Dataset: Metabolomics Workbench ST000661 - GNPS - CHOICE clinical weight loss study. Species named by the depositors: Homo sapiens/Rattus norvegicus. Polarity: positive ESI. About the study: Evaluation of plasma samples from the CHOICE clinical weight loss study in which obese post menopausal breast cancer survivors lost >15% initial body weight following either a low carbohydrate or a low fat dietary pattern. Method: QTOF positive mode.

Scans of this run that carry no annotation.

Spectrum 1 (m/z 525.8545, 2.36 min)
523.7219   3
523.6996   2
507.3631   50
448.2894   3
342.3098   7
258.1133   3
185.0768   28
184.0738   100
166.0623   3
124.9994   10
105.1126   5
104.1086   23
86.0973   5

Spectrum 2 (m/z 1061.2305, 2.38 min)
1061.2303   100
1057.8795   1
1057.8420   2
1047.7351   40
1047.6620   1
1044.6272   1
627.4671   2
627.4489   1
546.3633   2
538.3762   1
525.3780   2
524.3714   26
506.3611   6
184.0725   3
104.1087   1

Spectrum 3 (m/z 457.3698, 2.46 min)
457.3712   100
439.3789   13
439.3540   62
421.3526   25
397.3187   16
397.2640   24
397.2231   16
356.2656   11
356.2482   24
355.2453   15
337.2005   29
262.9804   13
255.2072   11
217.0204   9
201.0432   11
151.1175   10
123.1150   27
109.1005   13

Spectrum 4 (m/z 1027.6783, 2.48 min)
1027.6788   100
1024.3855   1
997.0566   1
967.7011   1
967.4969   1
966.6266   1
966.5875   1
966.5233   1
936.0250   1
907.6907   1
905.4619   1
833.5945   1
685.4640   1
550.3950   2
546.3538   28
524.3679   1
487.2809   3
482.3296   1

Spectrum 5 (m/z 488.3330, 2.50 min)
488.3345   100
446.0567   4
445.3358   3
445.3160   10
445.2881   88
428.0177   25
427.2793   84
365.3318   12
347.3309   8
341.3062   21
310.3090   5
179.0259   10
161.0213   15
123.1191   2

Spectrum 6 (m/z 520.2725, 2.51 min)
520.2735   100
503.2350   16
489.7473   12
479.1950   11
477.2302   6
464.2426   2
459.2166   39
433.1552   4
421.2063   1
403.1925   4
377.0945   17
323.2246   3
321.0318   3
297.8894   3
195.0325   2
192.9572   5
147.0185   2
136.9301   1

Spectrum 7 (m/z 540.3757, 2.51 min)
540.3813   100
523.4460   3
523.4100   4
522.2687   8
522.1833   6
505.0709   5
482.3603   11
482.3235   54
480.2074   26
400.9765   18
372.2299   48
341.3023   26
223.0601   7
207.9875   2
177.1110   2
99.1316   1
59.0653   13

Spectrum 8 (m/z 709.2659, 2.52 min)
709.2729   86
674.1358   4
515.2446   2
445.0227   11
427.0122   100
366.9493   1
342.9153   1
324.9060   10
232.9876   6
146.8732   1

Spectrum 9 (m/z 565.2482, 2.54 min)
565.2542   100
530.1785   9
460.9430   2
371.2302   46
371.0550   63
356.0677   3
355.0728   2
353.0378   3
329.0091   11
311.0011   4
268.9470   4
268.0073   3
237.0884   2
232.9816   7
195.0378   20
116.9689   2

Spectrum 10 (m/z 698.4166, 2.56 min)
638.3107   100
637.3063   12
636.2915   1
582.2474   32
581.2437   10
526.1842   7
525.1805   4
394.0908   1
393.0867   2
337.0233   2

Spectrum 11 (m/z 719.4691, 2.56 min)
719.4744   44
701.4683   4
689.2844   3
661.3090   5
661.2813   3
659.2881   100
638.3036   9
631.3816   8
582.2484   34
581.2457   9
526.1818   12
525.3630   2
525.1860   9
470.1189   3
469.1074   2
394.0913   3
393.0837   5
337.0238   4

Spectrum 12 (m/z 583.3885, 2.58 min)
583.3918   40
527.1852   100
526.1832   39
525.3723   7
525.1714   12
471.1256   32
470.1203   16
469.1163   21
394.0988   16
393.0838   16
389.0653   10
371.0557   12
339.0302   19
338.0287   19
337.0226   25
239.0454   6
219.1733   62
195.0369   19

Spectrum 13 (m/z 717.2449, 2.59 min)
717.2487   100
687.3229   9
660.2840   6
659.5774   3
659.2843   48
656.2739   10
637.3163   3
637.2985   4
581.2322   8

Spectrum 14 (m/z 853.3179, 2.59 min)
853.3192   100
850.5943   1
822.9270   3
793.2830   1
793.2398   1
659.2902   66
638.3192   2
637.3082   5
398.3080   1
217.0185   40
195.0362   4

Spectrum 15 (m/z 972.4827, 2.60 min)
972.4875   17
654.3337   29
637.3074   100
635.2892   1
581.2444   18
525.1805   3

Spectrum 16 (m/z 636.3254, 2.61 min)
621.2923   3
621.2652   20
618.0115   6
617.9817   2
582.2341   9
581.2781   6
581.2465   100
565.2194   16
565.1973   2
525.1816   27
525.1501   3
501.1651   1
469.1247   7
441.9965   8
393.0837   4
337.0300   5
184.0694   3
147.1304   2

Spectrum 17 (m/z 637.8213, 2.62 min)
635.2847   2
582.2499   3
581.2442   100
579.4088   1
525.1813   40
469.1194   9
413.0570   1
393.0869   15
337.0248   19
239.0464   2
147.1170   2

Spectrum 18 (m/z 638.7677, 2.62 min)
636.2928   2
582.2475   100
581.2440   17
580.4053   1
526.1838   30
525.1797   10
470.1227   6
469.1169   3
394.0912   6
393.0864   8
338.0278   6
337.0239   13
239.0466   1
147.1168   1

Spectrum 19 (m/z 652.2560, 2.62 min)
638.3060   4
637.3032   46
635.3135   38
582.2451   100
581.2100   29
539.0587   11
526.1839   41
525.1899   14
470.1380   5
470.1126   13
469.1252   16
400.9851   6
393.0806   12
338.0259   25
337.0222   46
148.1219   4
147.1159   7
141.0679   4

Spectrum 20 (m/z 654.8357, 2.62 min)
638.3117   28
637.3066   100
635.2922   1
582.2474   10
581.2442   64
526.1843   2
525.1807   20
469.1181   4
393.0867   6
337.0242   7

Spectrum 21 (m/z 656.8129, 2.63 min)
656.8093   4
654.3295   3
640.3146   2
639.3131   100
638.3103   5
637.3037   26
583.2501   39
582.2486   11
581.2422   16
527.1867   8
526.1836   6
525.1800   6
395.0927   2
394.0885   2
393.0894   3
339.0308   1
338.0264   2
337.0233   5

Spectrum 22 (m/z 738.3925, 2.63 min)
738.3865   100
736.0793   1
735.2768   1
720.2959   1
694.2504   1
637.3043   67
581.2467   25
525.1804   4
469.1225   1
393.0880   1
102.1286   1
102.0934   7
101.1201   1
101.1080   1
101.0706   1
100.1122   1

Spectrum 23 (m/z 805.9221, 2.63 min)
805.9249   65
800.0779   6
797.4543   19
797.4067   86
769.3818   4
665.2730   9
656.2885   23
637.3060   100
628.2512   7
581.2750   3
581.2434   46
525.1821   28
337.0252   7
321.2137   14

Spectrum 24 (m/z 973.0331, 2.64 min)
655.3367   15
654.3333   27
638.3112   60
637.3069   100
635.2917   1
582.2469   9
581.2440   19
526.1837   1
525.1802   3

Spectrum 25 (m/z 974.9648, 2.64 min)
974.9520   73
966.4512   4
659.2866   73
656.3381   5
655.3311   2
654.3316   15
641.3110   2
640.3094   6
639.3148   11
638.3093   14
637.3052   100
635.2838   2
584.2549   2
583.2527   2
582.2434   2
581.2399   23
525.1779   2
469.1164   1

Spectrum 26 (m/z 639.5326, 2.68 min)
637.2898   3
583.2496   100
582.2466   25
581.4102   1
581.2433   1
527.1863   27
526.1837   13
525.1807   2
471.1235   4
470.1194   4
395.0916   6
394.0899   6
393.0858   4
339.0284   4
338.0272   5
337.0240   5

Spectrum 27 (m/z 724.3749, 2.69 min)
724.3741   100
694.2869   1
638.3013   2
637.3040   5
611.0484   2
583.2491   12
582.2429   5
527.1871   5
526.1912   2
525.1730   2
522.9651   1
470.1203   1
395.0923   1
393.0828   2
339.0304   2
338.0214   2
337.0189   2
88.0771   11

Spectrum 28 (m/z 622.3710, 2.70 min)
620.4315   8
604.3622   6
592.3162   6
581.2452   16
562.3303   3
481.3546   100
428.0129   6
427.0130   6
395.3123   3
341.3287   5
310.3085   4
296.0879   2
184.0739   58
141.0514   5
125.0014   4

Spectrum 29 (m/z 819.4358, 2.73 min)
819.4395   100
810.9091   15
801.5048   13
801.4563   6
801.4289   6
759.4695   18
759.4488   10
759.4132   6
759.1450   6
734.4440   6
661.2969   10
638.3275   13
638.3077   9
637.3000   22
625.2031   14
582.2512   13
581.2506   9
450.1194   6

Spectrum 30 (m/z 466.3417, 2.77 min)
448.3199   39
423.2874   4
392.2938   10
312.3270   47
294.3160   100
155.0102   4

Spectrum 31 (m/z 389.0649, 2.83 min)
389.0652   5
371.0553   18
329.0074   2
195.0361   100
152.9887   3
134.9790   4
116.9684   32

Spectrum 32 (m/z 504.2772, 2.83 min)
504.2802   76
461.2280   11
443.2220   100
161.9585   3
136.9309   5

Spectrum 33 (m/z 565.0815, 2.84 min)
565.0873   7
371.0537   100
369.9046   1
353.0469   1
353.0367   1
329.0061   12
310.9971   5
268.9449   1
252.9550   1
237.0811   1
195.0355   27
116.9680   2

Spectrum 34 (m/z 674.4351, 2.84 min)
674.4452   100
672.2855   1
656.3792   1
615.3777   6
614.2539   6
614.1798   6
611.2597   1
557.1562   4
480.4203   5
480.3513   6
195.0419   9
184.0735   19
116.9668   2

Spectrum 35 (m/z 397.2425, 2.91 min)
397.2422   100
380.2061   5
379.3003   15
337.2237   7
277.0192   3
250.0818   6
207.1138   6
195.0327   7
150.0272   6
149.0248   18

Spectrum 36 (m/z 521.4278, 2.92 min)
505.1223   7
505.1093   27
503.3805   73
417.0311   66
328.9692   32
326.9736   5
326.9608   11
283.0492   76
282.0482   7
281.0570   100
266.0511   5
223.0835   33
223.0651   18
207.0316   8
195.0379   19
147.0684   43
73.0539   8
59.0636   9

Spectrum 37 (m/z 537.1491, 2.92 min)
537.1447   2
519.1394   10
503.1152   7
445.1215   3
415.0347   3
371.1020   100
355.0711   93
341.0222   4
326.9758   3
297.0812   5
281.0519   23
266.9993   31
265.0184   2
250.9693   2
223.0639   18
207.0313   8
147.0678   3
73.0502   5

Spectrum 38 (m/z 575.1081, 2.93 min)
575.1032   100
559.0662   2
558.0760   2
540.0703   11
480.0391   7
464.0081   10
401.9916   10
390.9976   2
385.9510   8
384.9627   2
355.0786   6
353.0498   3
341.0228   1
281.0495   7
267.0141   3
266.9980   7
223.0658   5
207.0307   6

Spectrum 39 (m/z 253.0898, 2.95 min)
253.0909   9
236.1719   1
195.0363   100
152.9903   2
134.9793   6
116.9686   79
114.9533   3
88.9380   3
59.0639   45

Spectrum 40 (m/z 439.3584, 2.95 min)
439.3564   100
379.2436   55
135.1194   13
81.0723   6
59.0667   7
57.0706   2

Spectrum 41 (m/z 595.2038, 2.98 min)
595.2019   100
535.2211   3
535.0840   3
534.9731   1
447.2262   2
414.9334   1
401.1928   16
294.9756   1
239.0196   1
195.0372   2
184.0734   1
59.0846   1
59.0639   45

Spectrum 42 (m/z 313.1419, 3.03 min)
297.1469   4
295.2339   4
295.2121   4
295.2048   9
272.0146   3
271.9809   5
229.1584   6
211.2086   6
205.0792   7
173.0619   5
149.0239   100
121.0282   7
119.0917   15
118.0855   25
116.9641   3
91.0559   95
82.0808   3
59.0640   3

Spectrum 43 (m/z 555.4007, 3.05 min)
555.4021   9
538.1535   9
520.1425   7
372.1024   100
371.1009   37
356.0709   62
355.0705   33
342.0171   5
297.0817   4
282.0527   16
281.0511   16
268.0015   18
266.9986   12
224.0642   15
223.0629   20
208.0341   7
207.0320   11
73.0478   5

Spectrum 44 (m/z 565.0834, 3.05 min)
565.0812   9
371.0551   100
369.8890   2
353.0439   3
329.0086   14
310.9964   5
295.0020   1
268.9502   3
195.0362   25
184.8560   1
116.9696   3

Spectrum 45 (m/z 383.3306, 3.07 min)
383.3284   100
365.2908   3
323.2259   36
309.2099   5
197.1275   1
171.1124   3
107.0507   1
105.0699   2
95.0876   3

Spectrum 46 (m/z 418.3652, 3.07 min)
418.3682   100
390.3900   5
383.2489   5
377.2305   5
334.1819   6
195.0367   8
152.0834   12
152.0702   45
140.0698   3
124.0799   5

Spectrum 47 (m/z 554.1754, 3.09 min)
554.1743   11
537.1572   9
519.1400   7
445.1133   1
429.0890   3
371.1015   100
355.0707   78
341.0205   6
315.0969   2
299.0653   2
297.0822   10
281.0514   30
266.9987   27
265.0236   3
223.0645   31
207.0324   11
147.0663   1
73.0496   4

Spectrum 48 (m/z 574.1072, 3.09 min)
574.1074   28
557.0900   12
557.0676   7
539.0686   52
525.0235   6
481.0072   5
479.0332   41
462.9994   100
461.0311   2
446.9614   2
402.9643   3
400.9848   40
388.9820   6
384.9529   36
326.9610   4
309.2086   2
197.0784   6
135.0627   6

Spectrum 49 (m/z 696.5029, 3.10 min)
696.5022   100
678.4526   11
661.4738   30
661.4351   7
653.3000   5
637.3204   3
507.3652   8
502.4018   15
502.3787   9
491.3734   12
489.3427   5
399.2375   13
367.2562   4
352.3114   3
351.3089   7
229.1435   3
227.1268   10
59.0654   5

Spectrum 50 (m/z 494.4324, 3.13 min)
476.4122   63
476.3773   100
451.3737   20
434.3668   70
434.2015   10
418.3658   89
389.3313   38
388.3521   38
363.3289   51
195.0383   50
168.0674   12
152.0705   18
142.0847   17
59.0811   15
59.0632   39

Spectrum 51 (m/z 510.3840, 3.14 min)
510.3865   100
492.3482   47
450.3647   45
390.2531   14
369.3365   76
184.0741   55
104.1146   22
104.1047   13

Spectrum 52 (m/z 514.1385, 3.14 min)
514.1332   13
497.1138   11
479.1070   6
465.0457   6
421.0448   12
419.0644   68
403.0346   100
343.0052   5
341.0288   5
341.0197   29
329.0274   3
329.0146   5
324.9818   13
232.9835   4
197.0787   17
135.0622   27
73.0497   4

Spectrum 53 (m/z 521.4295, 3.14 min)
521.4258   50
503.3712   37
503.3057   74
461.3214   100
431.3697   34
401.3422   11
383.3659   32
373.3457   11
326.9734   20
275.1982   9
237.0804   8
195.0344   38
59.0681   17
57.0763   29
57.0369   17

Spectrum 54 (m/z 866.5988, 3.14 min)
866.5941   100
848.6143   3
848.5595   6
848.4963   3
831.5531   3
830.5232   5
806.4855   6
797.5441   3
713.4530   3
691.4373   4
643.4553   11
581.2654   4
559.3798   3
521.3494   17
505.3582   4
383.2434   3
367.2509   4
293.2114   8

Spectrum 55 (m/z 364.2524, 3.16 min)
364.2519   5
347.3051   13
341.2369   15
329.2950   17
328.2941   2
323.2249   100
273.2694   1
272.2660   1
255.2580   4
254.2573   2
253.2516   2
97.0973   1
96.0927   1
71.0891   1
58.0802   1
57.0742   1

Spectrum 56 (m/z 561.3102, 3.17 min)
561.3128   25
519.2817   2
501.3680   3
501.2815   9
501.1951   2
460.1495   1
367.2828   10
217.0180   100

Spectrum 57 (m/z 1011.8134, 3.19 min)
1011.8124   100
727.5401   11
667.5193   93
653.5051   3
635.4955   2
401.2579   1
383.2462   2
309.2101   4

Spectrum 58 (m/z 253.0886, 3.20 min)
253.0882   9
195.0363   100
152.9884   3
134.9786   7
116.9686   81
114.9526   3
88.9384   3
59.0642   45

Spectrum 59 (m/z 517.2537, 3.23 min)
517.2560   100
475.1776   2
406.0345   7
405.0377   2
344.0236   1
323.2554   2
323.2305   4
251.0067   1
250.9968   6
232.9842   39
148.8907   9
146.8739   3
135.0660   1

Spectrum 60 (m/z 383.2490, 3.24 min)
383.2490   12
342.2405   2
341.2383   12
325.2466   3
324.2321   3
323.7334   1
323.2266   100
322.1947   1
